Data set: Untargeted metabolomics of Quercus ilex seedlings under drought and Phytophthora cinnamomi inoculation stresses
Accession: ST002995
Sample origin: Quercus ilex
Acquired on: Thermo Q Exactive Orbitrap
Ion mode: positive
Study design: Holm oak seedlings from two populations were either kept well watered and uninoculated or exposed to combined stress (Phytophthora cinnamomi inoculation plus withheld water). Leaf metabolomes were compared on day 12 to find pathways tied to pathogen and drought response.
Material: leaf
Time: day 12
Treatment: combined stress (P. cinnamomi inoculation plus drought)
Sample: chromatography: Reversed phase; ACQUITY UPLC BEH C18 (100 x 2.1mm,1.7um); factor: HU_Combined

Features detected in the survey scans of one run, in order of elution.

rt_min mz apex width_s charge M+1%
10.25 384.193 5.2e6 2 1 25
10.25 701.371 4.4e6 2 1 35
10.25 359.172 1.7e6 2 2 36
10.25 279.647 1.6e6 2 2 26
10.26 250.086 1.3e6 2 - -
10.26 430.388 3.5e6 3 1 30
10.26 297.240 2.9e6 4 1 17
10.27 845.501 1.6e6 3 1 55
10.27 478.292 1.5e6 2 1 23
10.27 369.276 1.4e6 3 1 24
10.28 477.333 5.2e6 3 1 33
10.28 263.198 1.7e6 2 - -
10.28 341.266 6.7e6 4 1 20
10.29 380.336 1.5e6 3 1 26
10.29 385.292 9.4e6 3 1 23
10.29 497.359 5.7e6 3 1 34
10.30 429.318 9.9e6 3 1 25
10.30 473.344 6.7e6 3 1 28
10.30 517.370 4.0e6 3 1 34
10.30 353.267 2.4e6 2 1 20
10.30 561.396 2.3e6 4 1 33
10.30 391.224 1.5e6 2 - -
10.31 468.389 2.1e6 3 1 29
10.31 512.415 2.1e6 3 1 27
10.31 424.362 1.5e6 3 - -
10.32 539.318 1.2e7 2 1 33
10.32 172.133 7.4e6 2 1 10
10.32 194.115 5.9e6 2 1 11
10.32 368.219 2.1e6 2 1 18
10.32 165.112 2.0e6 2 - -
10.32 278.145 2.0e6 2 2 30
10.32 188.128 1.9e6 2 - -
10.32 285.290 1.7e6 2 - -
10.33 355.282 5.3e6 7 1 23
10.33 507.488 5.1e6 2 1 33
10.33 79.075 2.8e6 24 - -
10.33 187.132 1.7e6 2 - -
10.33 109.101 1.5e6 2 - -
10.33 210.110 1.5e6 2 - -
10.33 322.222 1.4e6 2 - -
10.33 299.305 1.4e6 3 - -
10.33 292.203 7.7e6 3 1 20
10.33 237.221 3.9e6 2 1 17
10.33 344.217 3.3e6 2 1 17
10.33 219.210 1.4e6 2 - -
10.34 677.371 4.6e6 2 1 34
10.34 347.172 1.9e6 2 - -
10.35 104.107 4.8e6 2 - -
10.35 520.339 3.6e6 2 1 28
10.35 279.646 2.1e6 2 - -
10.35 542.321 1.9e6 2 1 30
10.36 478.292 1.6e6 2 - -
10.36 313.177 4.5e6 2 1 19
10.36 333.239 3.8e6 4 1 23
10.36 302.245 2.0e6 2 - -
10.36 277.213 1.9e6 2 - -
10.37 326.200 1.3e6 3 - -
10.37 325.234 4.1e6 2 1 19
10.38 353.268 3.8e6 2 1 25
10.38 391.224 2.7e6 2 1 21
10.38 437.220 1.7e6 2 1 22
10.38 370.295 1.4e6 2 1 22
10.38 253.213 6.0e6 2 1 15
10.38 367.281 3.0e6 4 1 21
10.38 425.287 2.7e6 2 1 22
10.39 479.349 1.3e6 7 1 33
10.40 278.145 1.7e6 2 2 28
10.40 376.318 5.9e6 2 1 26
10.40 374.302 5.4e6 2 1 23
10.40 745.412 2.5e6 3 1 39
10.40 336.325 1.4e6 3 1 20
10.40 352.320 1.3e6 2 - -
10.41 134.996 1.1e7 198 - -
10.42 315.252 3.5e6 2 1 20
10.42 335.255 2.9e6 3 1 18
10.42 275.258 2.6e6 2 1 18
10.42 74.096 7.2e6 78 - -
10.43 341.266 1.3e7 2 1 19
10.43 385.292 7.4e6 2 1 22
10.43 497.359 6.9e6 3 1 29
10.43 467.349 1.5e6 2 1 35
10.43 703.386 1.4e6 2 1 36
10.43 319.284 1.3e6 2 - -
10.43 529.297 1.3e6 2 - -
10.43 677.371 9.4e6 2 1 31
10.43 429.318 5.7e6 2 1 24
10.43 473.344 4.0e6 2 1 25
10.43 347.171 3.0e6 2 2 39
10.43 517.370 2.5e6 2 1 26
10.43 331.284 2.1e6 2 1 20
10.43 561.396 1.9e6 2 1 29
10.43 605.422 1.4e6 2 1 31
10.44 679.417 4.1e6 2 1 45
10.44 695.391 1.5e6 2 1 45
10.45 242.247 1.3e7 2 1 17
10.45 125.986 9.7e6 33 - -
10.45 90.976 9.4e6 49 - -
10.45 357.203 5.0e6 2 1 19
10.45 309.239 1.8e6 2 1 18
10.46 267.229 1.4e6 2 - -
10.47 425.377 8.0e6 2 1 33
10.47 149.023 3.6e6 45 - -
10.47 311.305 5.2e6 3 1 18
10.48 559.519 1.1e7 2 1 42
10.48 370.232 7.4e6 2 1 22
10.48 245.226 4.0e6 2 1 24
10.48 348.238 3.3e6 2 1 31
10.48 325.320 3.2e6 2 1 29
10.48 580.396 1.9e6 3 1 58
10.48 432.203 1.9e6 2 1 22
10.48 438.219 1.7e6 2 1 23
10.48 198.185 1.4e6 2 - -
10.48 339.337 2.1e6 2 - -
10.48 75.560 1.6e6 3 - -
10.48 184.169 1.6e6 3 - -
10.48 380.187 1.3e6 2 - -
10.49 311.255 8.2e6 4 1 19
10.50 829.506 2.9e6 2 1 42
10.50 350.326 2.1e6 3 1 20
10.50 515.318 1.7e6 2 1 36
10.50 394.352 3.7e6 3 - -
10.50 438.378 2.4e6 3 1 25
10.50 351.250 1.8e6 5 - -
10.50 377.325 1.7e6 3 1 28
10.50 151.096 1.4e6 3 - -
10.50 703.386 1.3e6 2 1 49
10.51 487.360 1.1e7 3 1 28
10.51 522.354 5.4e6 2 1 25
10.51 531.386 5.2e6 3 1 33
10.51 280.654 3.4e6 2 2 28
10.51 544.336 3.2e6 2 1 30
10.51 575.412 3.2e6 4 1 31
10.51 482.404 2.8e6 3 1 34
10.51 526.430 2.5e6 3 1 26
10.51 619.438 1.7e6 5 - -
10.52 277.213 2.7e6 2 1 21
10.52 90.976 9.3e6 4 - -
10.52 326.245 1.8e6 3 1 20
10.53 104.107 1.3e7 2 1 5
10.53 496.339 6.7e6 2 1 27
10.53 518.321 4.3e6 2 1 26
10.53 267.647 3.6e6 2 2 23
10.53 497.359 3.5e6 2 1 31
10.53 377.265 6.9e6 2 1 21
10.53 501.354 4.7e6 3 1 34
10.53 349.271 3.0e6 2 1 22
10.54 454.292 1.3e6 2 - -
10.54 352.215 2.9e6 2 1 18
10.54 616.527 2.1e6 2 1 45
10.54 325.235 1.7e6 2 - -
10.54 306.219 1.7e6 2 - -
10.55 399.241 8.9e6 2 1 23
10.55 353.245 7.7e6 3 1 21
10.55 439.356 6.3e6 2 1 30
10.55 315.289 6.1e6 2 1 21
10.55 405.258 5.4e6 2 1 19
10.55 265.252 4.2e6 2 1 20
10.55 651.552 3.5e6 2 1 38
10.55 604.526 2.7e6 2 1 44
10.55 332.315 1.8e6 2 - -
10.55 615.422 1.6e6 2 1 44
10.55 346.331 1.5e6 2 1 27
10.55 360.347 1.4e6 2 - -
10.56 441.372 1.0e7 2 1 34
10.56 423.361 2.4e6 2 1 34
10.57 337.307 9.3e6 2 1 19
10.57 541.334 7.3e6 2 1 29
10.57 441.282 1.7e6 4 1 22
10.57 467.349 1.6e6 3 1 32
10.58 515.318 4.5e6 2 1 29
10.58 339.250 1.7e6 2 - -
10.59 256.263 8.9e6 2 1 18
10.59 323.195 7.4e6 2 1 23
10.59 301.201 2.6e6 2 1 27
10.59 363.184 2.3e6 2 1 22
10.59 301.213 2.1e6 2 - -
10.60 104.107 8.3e6 2 1 7
10.60 522.355 3.6e6 2 1 30
10.60 544.336 2.5e6 2 1 30
10.60 280.654 2.2e6 2 2 29
10.60 393.239 1.4e6 2 1 25
10.60 90.976 1.0e7 4 - -
10.61 501.354 2.0e6 2 1 37
10.62 497.359 2.3e6 4 - -
10.63 134.996 1.1e7 12 - -
10.63 328.261 7.3e6 4 1 22
10.63 322.271 2.3e6 2 1 25
10.63 306.279 2.0e6 2 1 21
10.63 140.068 1.4e6 14 - -
10.64 439.356 9.4e6 2 1 32
10.64 479.349 7.3e6 2 1 34
10.64 541.334 5.4e6 2 1 34
10.64 191.179 2.6e6 3 1 16
10.64 501.331 1.4e6 2 1 39
10.64 457.367 1.4e6 4 - -
10.65 207.174 3.5e6 3 1 18
10.66 533.501 1.1e7 2 1 37
10.66 340.215 7.0e6 2 1 19
10.66 294.219 4.6e6 2 1 22
10.66 511.519 1.7e6 2 1 35
10.67 335.255 2.2e6 3 1 22
10.67 376.318 1.3e6 2 - -
10.68 441.372 5.0e6 2 1 33
10.68 423.361 3.5e6 3 1 37
10.68 543.335 3.5e6 2 1 33
10.69 90.976 1.2e7 6 - -
10.69 103.006 7.9e6 107 - -
10.69 325.271 5.0e6 3 1 19
10.69 545.401 1.8e6 5 - -
10.70 413.323 1.0e7 3 1 23
10.70 353.266 4.5e6 2 1 18
10.70 369.297 1.1e7 3 1 21
10.70 457.349 7.1e6 3 1 25
10.70 501.375 3.5e6 4 1 29
10.70 220.934 2.9e6 33 - -
10.70 348.287 1.6e6 2 - -
10.70 505.253 1.5e6 3 1 18
10.70 408.368 1.4e6 3 1 21
10.71 111.020 1.5e6 163 - -
10.71 303.231 1.5e6 2 - -
10.72 290.245 4.1e6 2 - -
10.72 268.263 3.9e6 2 1 14
10.72 321.238 2.5e6 4 - -
10.73 418.202 2.1e6 3 - -
10.73 382.279 4.2e6 2 1 30
10.73 382.203 3.9e6 2 1 20
10.73 247.242 3.6e6 2 - -
10.73 102.099 1.8e6 22 - -
10.73 301.764 1.7e6 2 - -
10.73 370.224 1.7e6 2 - -
10.73 482.383 1.6e6 3 - -
10.74 320.234 1.3e7 4 - -
10.74 265.252 1.2e7 2 1 19
10.74 301.252 6.9e6 2 2 60
10.74 441.888 6.3e6 2 2 47
10.74 313.320 5.7e6 3 1 20
10.74 647.502 5.2e6 2 1 42
10.74 350.253 5.0e6 2 1 28
10.74 327.336 4.9e6 3 1 21
10.74 434.218 4.3e6 3 1 23
10.74 440.235 3.6e6 2 1 26
10.74 341.352 3.5e6 3 1 36
10.74 76.064 3.3e6 3 - -
10.74 325.321 2.6e6 2 - -
10.74 70.568 2.5e6 2 - -
10.74 390.198 2.2e6 2 - -
10.74 582.523 2.2e6 1 2 48
10.74 582.412 2.0e6 3 1 49
10.74 502.205 1.9e6 3 1 32
10.74 361.234 2.3e6 2 1 22
10.74 306.780 1.8e6 1 - -
10.74 301.771 1.7e6 1 - -
10.75 356.279 1.5e6 3 - -
10.75 134.996 1.0e7 1 - -
10.76 485.359 2.8e6 2 1 27
10.76 90.976 1.3e7 4 - -
10.77 379.281 5.8e6 2 1 24
10.77 415.236 1.7e6 2 1 18
10.77 634.538 1.3e6 2 1 41
10.77 573.532 1.3e6 2 1 34
10.78 496.294 1.8e6 2 1 33
10.80 90.976 1.3e7 1 - -
10.81 319.194 1.5e6 2 1 23
10.83 466.534 2.0e6 2 1 38
10.83 501.375 1.6e6 2 1 30
10.83 330.276 9.5e6 2 1 21
10.83 325.271 3.9e6 2 1 18
10.83 413.323 3.0e6 2 1 27
10.83 308.294 2.8e6 2 1 25
10.83 162.991 2.2e6 17 - -
10.83 457.349 2.2e6 2 1 25
10.83 395.255 1.7e6 2 - -
10.84 369.297 3.3e6 2 1 23
10.84 292.261 3.6e6 2 1 14
10.84 270.279 1.7e6 2 1 20
10.85 116.981 1.3e6 6 - -
10.85 408.308 3.2e6 2 1 28
10.85 365.302 1.5e6 3 1 19
10.86 483.380 1.8e6 5 - -
10.89 185.042 3.7e6 246 1 8
10.90 318.276 6.9e6 2 1 22
10.90 296.294 2.4e6 2 1 22
10.90 337.307 2.6e6 2 1 27
10.90 323.255 1.4e6 2 - -
10.91 495.380 2.4e6 2 1 34
10.92 408.308 3.3e6 2 1 20
10.94 306.276 1.7e6 3 1 21
10.94 411.361 1.5e6 2 - -
10.95 494.565 1.1e7 2 1 36
10.95 615.386 1.8e6 2 1 32
10.96 335.291 2.4e6 2 1 22
10.97 327.220 3.7e6 2 1 20
10.97 625.587 3.0e6 2 1 39
10.97 341.199 2.1e6 2 - -
10.97 525.375 1.8e6 2 1 34
10.98 350.302 2.6e6 2 1 21
10.98 481.349 2.6e6 2 1 26
10.98 437.323 2.5e6 2 1 26
11.00 467.243 3.7e6 2 1 37
11.00 306.276 1.1e7 2 1 18
11.00 284.294 5.0e6 2 1 20
11.00 508.581 1.4e6 3 1 48
11.03 353.236 1.7e6 2 - -
11.03 367.215 1.7e6 2 - -
11.03 321.209 1.6e6 2 - -
11.04 332.292 8.5e6 2 1 23
11.04 429.239 5.2e6 2 1 30
11.04 149.023 4.6e6 9 1 8
11.04 450.357 3.5e6 2 1 30
11.04 310.310 3.3e6 2 1 20
11.04 803.542 2.1e6 1 1 59
11.04 425.377 1.6e6 2 - -
11.06 371.315 2.2e6 2 1 27
11.08 381.297 7.3e6 2 1 21
11.08 533.284 1.7e6 3 1 29
11.10 149.006 1.5e6 27 - -
11.11 463.354 1.3e6 2 1 30
11.11 481.283 2.8e6 2 1 33
11.12 536.612 1.8e6 3 1 42
11.16 149.023 3.1e6 114 - -
11.17 679.547 5.8e6 2 1 41
11.18 173.985 3.1e6 139 - -
11.18 162.991 2.2e6 16 - -
11.28 355.251 1.8e6 2 - -
11.29 419.315 3.5e6 7 1 30
11.29 457.271 2.4e6 7 - -
11.31 442.300 7.9e6 7 1 14
11.32 360.323 8.2e6 2 1 27
11.32 338.341 2.7e6 2 1 24
11.35 455.312 2.8e6 7 - -
11.39 116.982 1.4e6 13 - -
11.39 149.007 1.3e6 11 - -
11.40 149.006 1.5e6 26 - -
11.45 162.991 2.3e6 10 - -
11.47 125.986 1.2e7 47 - -
11.52 603.542 2.0e6 2 1 35
11.52 217.068 1.4e6 135 - -
11.55 469.328 1.1e7 2 1 30
11.55 447.345 1.8e6 3 1 38
11.56 149.018 1.4e6 40 - -
11.57 116.982 1.5e6 5 - -
11.58 116.981 1.4e6 10 - -
11.58 362.339 1.5e6 2 - -
11.59 162.991 2.3e6 5 - -
11.60 441.333 3.6e6 2 1 28
11.69 116.981 1.3e6 8 - -
11.73 376.354 1.5e6 2 - -
11.73 116.982 1.4e6 10 - -
11.76 116.982 1.4e6 8 - -
11.79 631.574 8.9e6 2 1 44
11.79 116.990 1.3e6 10 - -
11.80 149.018 1.7e6 36 - -
11.81 116.982 1.5e6 10 - -
11.86 162.991 2.5e6 26 - -
12.00 961.803 6.3e6 2 1 63
12.03 569.380 6.2e6 2 1 39
12.03 430.913 2.0e6 116 - -
12.03 149.006 1.9e6 33 - -
12.03 116.982 1.5e6 12 - -
12.05 513.370 1.3e7 3 1 36
12.05 685.435 9.1e6 2 1 45
12.05 492.440 3.9e6 2 1 34
12.05 722.526 2.8e6 2 1 52
12.05 663.453 2.1e6 2 1 38
12.05 149.007 1.6e6 25 - -
12.05 701.408 1.4e6 2 1 50
12.08 929.824 3.1e6 2 1 68
12.09 116.990 1.4e6 10 - -
12.12 492.883 1.8e6 113 - -
12.20 116.982 1.6e6 11 - -
12.23 149.018 1.7e6 12 - -
12.25 197.078 1.4e6 142 - -
12.26 116.982 1.6e6 9 - -
12.29 149.006 1.7e6 17 - -
12.30 116.990 1.4e6 7 - -
12.34 149.006 1.7e6 7 - -
12.38 116.990 1.3e6 8 - -
12.39 173.985 2.6e6 10 - -
12.39 149.018 1.8e6 13 - -
12.41 304.299 1.6e6 14 - -
12.42 173.985 2.7e6 17 - -
12.44 133.002 3.2e6 135 - -
12.45 149.018 1.7e6 8 - -
12.45 116.990 1.6e6 8 - -
12.48 149.006 1.7e6 9 - -
12.48 201.101 1.4e6 13 - -
12.49 116.143 2.4e6 134 - -
12.50 116.982 1.5e6 3 - -
12.51 88.075 1.3e6 148 - -
12.55 116.990 1.4e6 4 - -
12.56 149.006 1.8e6 17 - -
12.57 149.018 1.7e6 29 - -
12.58 288.922 8.3e6 121 - -
12.58 281.048 2.3e6 117 - -
12.58 116.982 1.6e6 10 - -
12.58 116.982 1.4e6 4 - -
12.58 211.130 1.4e6 142 - -
12.58 201.102 1.4e6 3 - -
12.58 201.101 1.3e6 14 - -
12.59 158.154 2.1e6 138 - -
